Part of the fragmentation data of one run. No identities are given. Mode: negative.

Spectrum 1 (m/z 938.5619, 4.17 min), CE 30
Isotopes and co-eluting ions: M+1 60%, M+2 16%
512.2676; 1791 | 513.2704; 2588 | 514.2802; 9999 | 515.2825; 629

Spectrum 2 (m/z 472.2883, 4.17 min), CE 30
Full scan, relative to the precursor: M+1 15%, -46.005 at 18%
61.9883; 1578 | 79.9574; 1096 | 80.9652; 3320 | 95.9837; 752 | 96.9600; 2920 | 108.8662; 917 | 424.2764; 1405 | 425.2792; 3029 | 426.2826; 6933 | 427.2854; 9999 | 437.2526; 1764

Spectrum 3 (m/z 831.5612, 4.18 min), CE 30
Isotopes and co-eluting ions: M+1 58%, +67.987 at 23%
407.2875; 1565 | 421.2585; 559 | 423.2736; 9999 | 424.2774; 654

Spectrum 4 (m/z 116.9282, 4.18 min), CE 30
71.0501; 66 | 73.0294; 859 | 99.0086; 84 | 99.9254; 180 | 116.9283; 9999

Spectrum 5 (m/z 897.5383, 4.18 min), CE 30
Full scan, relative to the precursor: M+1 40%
473.2578; 9999 | 474.2613; 754

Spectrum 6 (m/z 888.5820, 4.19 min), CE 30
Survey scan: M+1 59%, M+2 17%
464.3001; 9999 | 465.3045; 928

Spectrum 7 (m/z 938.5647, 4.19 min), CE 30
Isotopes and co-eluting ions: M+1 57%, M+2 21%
473.2589; 2085 | 512.2675; 1229 | 513.2693; 1831 | 514.2819; 9999 | 515.2836; 1113

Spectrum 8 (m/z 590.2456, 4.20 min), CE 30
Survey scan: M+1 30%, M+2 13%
80.9648; 99 | 96.9600; 59 | 112.9370; 275 | 430.2954; 102 | 431.2984; 52 | 432.3102; 399 | 462.2686; 114 | 463.2691; 92 | 464.2814; 974 | 476.3011; 101 | 490.2632; 66 | 508.2710; 154 | 509.2735; 86 | 510.2865; 728 | 526.2825; 442 | 590.2414; 9999

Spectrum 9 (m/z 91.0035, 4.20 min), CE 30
44.9981; 9999

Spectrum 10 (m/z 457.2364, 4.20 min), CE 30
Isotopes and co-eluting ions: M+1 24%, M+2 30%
59.0138; 966 | 80.9648; 437 | 361.2370; 681 | 403.2459; 440 | 421.2585; 9999

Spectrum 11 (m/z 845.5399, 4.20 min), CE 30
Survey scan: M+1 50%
421.2580; 9999 | 422.2616; 775 | 423.2734; 6518

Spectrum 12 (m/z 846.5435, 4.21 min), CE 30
421.2583; 4675 | 422.2617; 2783 | 423.2733; 9999 | 424.2771; 1842

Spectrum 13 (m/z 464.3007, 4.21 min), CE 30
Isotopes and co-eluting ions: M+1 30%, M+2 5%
74.0246; 682 | 464.3000; 9999

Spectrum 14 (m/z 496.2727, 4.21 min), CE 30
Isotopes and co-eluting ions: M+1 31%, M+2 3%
495.3370; 124 | 496.0784; 59 | 496.2714; 9999 | 496.4646; 66

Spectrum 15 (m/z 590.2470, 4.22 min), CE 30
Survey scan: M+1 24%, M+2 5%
80.9649; 84 | 96.9599; 99 | 112.9370; 286 | 114.9329; 70 | 430.2957; 143 | 431.2986; 87 | 432.3089; 391 | 462.2678; 165 | 463.2695; 149 | 464.2805; 953 | 476.2991; 86 | 490.2583; 64 | 508.2703; 206 | 509.2733; 115 | 510.2852; 702 | 526.2811; 399 | 590.2400; 9999

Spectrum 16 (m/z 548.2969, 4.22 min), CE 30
60.9188; 58 | 60.9231; 410 | 96.9599; 60 | 125.8730; 390 | 503.3027; 128 | 513.1663; 68 | 548.2971; 9999

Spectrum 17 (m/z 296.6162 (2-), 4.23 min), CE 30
96.9599; 298 | 296.6159; 9999 | 496.2724; 302 | 497.2752; 95

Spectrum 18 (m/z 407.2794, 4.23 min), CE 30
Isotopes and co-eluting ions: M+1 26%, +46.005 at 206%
307.1895; 58 | 407.2812; 9999

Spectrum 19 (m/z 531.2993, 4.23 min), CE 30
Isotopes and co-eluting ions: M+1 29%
59.0303; 101 | 59.0343; 395 | 513.2522; 72 | 531.2980; 9999

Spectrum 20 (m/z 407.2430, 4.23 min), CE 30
363.2926; 9999

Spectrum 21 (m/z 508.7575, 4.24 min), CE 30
74.0246; 637 | 297.1181; 2310 | 420.3105; 703 | 446.2881; 1036 | 464.3005; 9999 | 465.3041; 2336

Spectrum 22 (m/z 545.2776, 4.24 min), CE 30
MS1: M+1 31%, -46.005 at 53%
96.9600; 91 | 465.3068; 52 | 545.2759; 9999

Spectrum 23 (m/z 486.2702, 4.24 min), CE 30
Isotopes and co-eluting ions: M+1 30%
61.9882; 9999 | 96.9599; 766 | 98.9559; 1305 | 440.2720; 998

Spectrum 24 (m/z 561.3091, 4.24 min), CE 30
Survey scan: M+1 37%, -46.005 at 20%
80.9649; 287 | 493.3024; 51 | 515.1683; 78 | 561.3071; 9999

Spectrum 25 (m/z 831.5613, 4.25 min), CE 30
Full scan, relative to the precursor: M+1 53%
407.2874; 1728 | 423.2734; 9999 | 424.2772; 1009

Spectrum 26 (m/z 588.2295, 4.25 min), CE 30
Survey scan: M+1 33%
80.9651; 1044 | 96.9598; 409 | 112.9370; 2466 | 121.0295; 440 | 165.0191; 1014 | 430.2945; 2209 | 431.2988; 2859 | 432.3073; 392 | 462.2676; 3029 | 463.2700; 6098 | 464.2789; 943 | 474.2825; 290 | 475.2849; 459 | 507.2544; 635 | 508.2736; 2046 | 509.2755; 6113 | 510.2773; 911 | 511.2532; 901 | 525.2690; 1451 | 526.2807; 349 | 551.1405; 676 | 552.1263; 249 | 553.1942; 381 | 588.2252; 9999

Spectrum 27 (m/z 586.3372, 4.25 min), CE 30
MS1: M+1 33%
80.9652; 105 | 127.8706; 94 | 180.0662; 876 | 423.2751; 87 | 424.2791; 97 | 480.2974; 116 | 542.3495; 164 | 548.1386; 829 | 549.1400; 135 | 550.1360; 1548 | 551.1380; 288 | 586.3375; 9999

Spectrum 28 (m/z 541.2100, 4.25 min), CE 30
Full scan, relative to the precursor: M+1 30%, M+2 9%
80.9645; 406 | 96.9596; 833 | 116.9283; 9999 | 117.0185; 502 | 423.2743; 1453 | 505.3133; 582 | 506.1952; 793

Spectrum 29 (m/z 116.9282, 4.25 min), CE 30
73.0294; 558 | 99.0088; 70 | 99.9257; 117 | 116.9283; 9999

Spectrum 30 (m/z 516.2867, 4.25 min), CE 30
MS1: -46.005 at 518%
80.9649; 106 | 96.9600; 150 | 147.0888; 77 | 244.1166; 112 | 305.1235; 850 | 372.1364; 83 | 469.2931; 370 | 473.2904; 254 | 479.3022; 138 | 481.3152; 545 | 481.3905; 89 | 499.2724; 151 | 516.2853; 9999

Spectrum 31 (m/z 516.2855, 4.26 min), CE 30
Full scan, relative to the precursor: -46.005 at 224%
515.2866; 1130 | 516.0820; 68 | 516.1240; 77 | 516.2821; 9999 | 516.4880; 62

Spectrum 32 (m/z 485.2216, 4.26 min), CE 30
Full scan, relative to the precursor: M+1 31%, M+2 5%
53.9107; 59 | 53.9143; 428 | 61.9882; 87 | 96.9599; 629 | 98.9559; 467 | 98.9641; 88 | 403.2485; 55 | 439.2686; 174 | 485.2189; 9999

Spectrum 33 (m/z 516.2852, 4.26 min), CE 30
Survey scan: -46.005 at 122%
80.9654; 53 | 305.1235; 195 | 473.2930; 126 | 481.3176; 145 | 516.2855; 9999

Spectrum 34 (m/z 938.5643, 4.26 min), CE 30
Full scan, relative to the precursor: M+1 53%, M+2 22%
514.2826; 9999 | 515.2861; 649

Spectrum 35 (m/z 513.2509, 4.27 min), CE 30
56.9198; 3755 | 57.0311; 9999

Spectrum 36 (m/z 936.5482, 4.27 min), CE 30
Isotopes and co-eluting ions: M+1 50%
512.2672; 3986 | 513.2642; 504 | 514.2828; 9999 | 515.2859; 692

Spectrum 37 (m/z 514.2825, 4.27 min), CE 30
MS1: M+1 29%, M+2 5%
514.0810; 66 | 514.2822; 9999 | 514.4430; 65 | 514.4833; 77

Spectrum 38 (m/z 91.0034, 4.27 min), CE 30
44.9981; 9999

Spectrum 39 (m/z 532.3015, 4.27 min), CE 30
59.0343; 154 | 451.2861; 54 | 464.3002; 361 | 487.3059; 100 | 532.3019; 9999

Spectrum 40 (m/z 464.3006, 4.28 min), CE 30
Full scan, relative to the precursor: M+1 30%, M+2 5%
74.0246; 608 | 464.2999; 9999

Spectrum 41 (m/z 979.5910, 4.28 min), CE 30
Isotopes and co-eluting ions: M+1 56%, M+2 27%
514.2823; 9999 | 515.2858; 564

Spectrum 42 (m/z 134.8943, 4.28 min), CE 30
134.8667; 562 | 134.8943; 9999 | 135.0307; 78

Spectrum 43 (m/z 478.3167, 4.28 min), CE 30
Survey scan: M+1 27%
88.0402; 1005 | 478.3162; 9999

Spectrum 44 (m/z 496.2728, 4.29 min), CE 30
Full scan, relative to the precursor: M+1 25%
496.0810; 58 | 496.1189; 54 | 496.2714; 9999 | 496.4637; 73

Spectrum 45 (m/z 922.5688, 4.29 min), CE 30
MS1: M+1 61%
498.2862; 1505 | 514.2827; 9999 | 515.2858; 753

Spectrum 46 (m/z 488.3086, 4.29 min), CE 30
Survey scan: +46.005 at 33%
96.9600; 110 | 421.2583; 81 | 444.2805; 52 | 488.3094; 9999

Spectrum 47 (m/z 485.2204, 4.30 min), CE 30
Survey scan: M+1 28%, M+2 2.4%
53.9107; 57 | 53.9143; 429 | 61.9883; 50 | 96.9599; 177 | 98.9556; 63 | 439.2690; 139 | 485.2192; 9999

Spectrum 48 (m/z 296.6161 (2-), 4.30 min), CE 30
96.9599; 298 | 296.6159; 9999 | 496.2729; 296 | 497.2758; 99

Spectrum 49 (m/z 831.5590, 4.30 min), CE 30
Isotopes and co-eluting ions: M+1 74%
407.2792; 2197 | 421.2585; 570 | 422.2617; 732 | 423.2734; 9999 | 424.2772; 618

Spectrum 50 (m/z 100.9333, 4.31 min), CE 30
57.0345; 81 | 59.0138; 145 | 73.0294; 415 | 100.9333; 9999

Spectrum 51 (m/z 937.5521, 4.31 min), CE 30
513.2606; 473 | 514.2830; 9999 | 515.2856; 4668

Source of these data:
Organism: Mus musculus
Instrument: Thermo Orbitrap Exploris 120
Material: ileal contents
Strain: C57BL/6J
Dose: 12 mg/kg
Extract: 80% methanol-water
Time: 8 weeks
Treatment: sodium fluoride (gavage)
Title: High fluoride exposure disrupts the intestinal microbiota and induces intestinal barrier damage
